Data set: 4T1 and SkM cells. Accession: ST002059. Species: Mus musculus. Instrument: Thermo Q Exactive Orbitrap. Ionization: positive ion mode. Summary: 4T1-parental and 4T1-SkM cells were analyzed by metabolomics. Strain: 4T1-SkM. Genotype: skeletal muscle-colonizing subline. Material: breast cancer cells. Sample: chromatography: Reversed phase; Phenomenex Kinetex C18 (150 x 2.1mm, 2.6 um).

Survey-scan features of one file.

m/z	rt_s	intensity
582.764	42	1.5e5
522.761	42	1.4e5
442.821	42	1.3e5
702.724	42	1.3e5
524.806	42	1.3e5
394.798	42	1.2e5
154.059	42	1.1e5
642.720	42	1.1e5
618.742	42	1.1e5
360.818	42	1.0e5
464.803	42	1.0e5
338.836	42	9.8e4
420.821	42	9.1e4
396.795	42	8.5e4
288.859	42	6.9e4
582.717	42	6.8e4
164.092	42	6.7e4
664.703	42	6.3e4
640.676	42	6.3e4
330.894	42	5.9e4
514.756	42	5.9e4
516.753	42	5.5e4
572.715	42	5.3e4
244.079	42	4.7e4
584.762	42	4.6e4
242.929	42	3.4e4
544.743	42	2.9e4
560.783	42	2.6e5
600.801	42	2.1e5
398.839	42	2.1e5
458.860	42	2.1e5
244.896	42	1.7e5
300.862	42	1.6e5
73.065	42	1.4e5
264.911	42	1.1e5
256.898	42	1.1e5
518.798	42	1.1e5
562.780	42	1.1e5
578.819	42	9.6e4
742.742	42	9.3e4
436.878	42	8.9e4
456.798	42	8.8e4
324.059	42	8.5e4
662.706	42	8.2e4
644.765	42	8.0e4
724.705	42	7.3e4
144.102	42	7.1e4
680.741	42	6.7e4
136.048	42	5.9e4
576.756	42	5.5e4
556.837	42	5.3e4
211.131	42	4.6e4
69.070	42	4.1e4
83.085	42	3.8e4
124.039	42	6.8e4
218.943	42	5.7e4
786.705	42	5.7e4
101.060	42	5.4e4
384.870	42	5.4e4
332.095	42	4.5e4
115.039	42	3.9e4
187.126	43	5.3e4
496.816	43	5.2e4
346.041	43	4.1e4
720.663	43	3.7e4
560.736	43	5.3e4
81.070	43	4.5e4
209.120	43	5.6e4
145.050	44	2.4e5
124.039	44	5.7e4
211.136	44	5.1e4
159.063	44	4.8e4
85.065	44	3.9e4
116.107	44	3.5e4
490.699	44	3.4e4
171.063	44	2.9e4
127.039	44	2.2e5
194.096	44	1.3e5
143.034	44	6.0e4
101.096	44	4.6e4
546.613	44	3.5e4
252.174	44	2.8e4
550.607	45	4.5e4
144.138	45	2.8e4
206.820	45	2.8e4
152.057	45	2.7e4
122.060	45	2.4e4
86.060	45	1.1e5
250.803	45	6.8e4
308.762	45	6.5e4
134.118	45	6.1e4
248.806	45	5.2e4
306.765	45	5.0e4
195.099	45	4.6e4
172.152	45	4.5e4
290.802	45	4.3e4
440.892	45	3.9e4
217.104	45	3.6e4
310.759	45	3.6e4
157.122	45	3.3e4
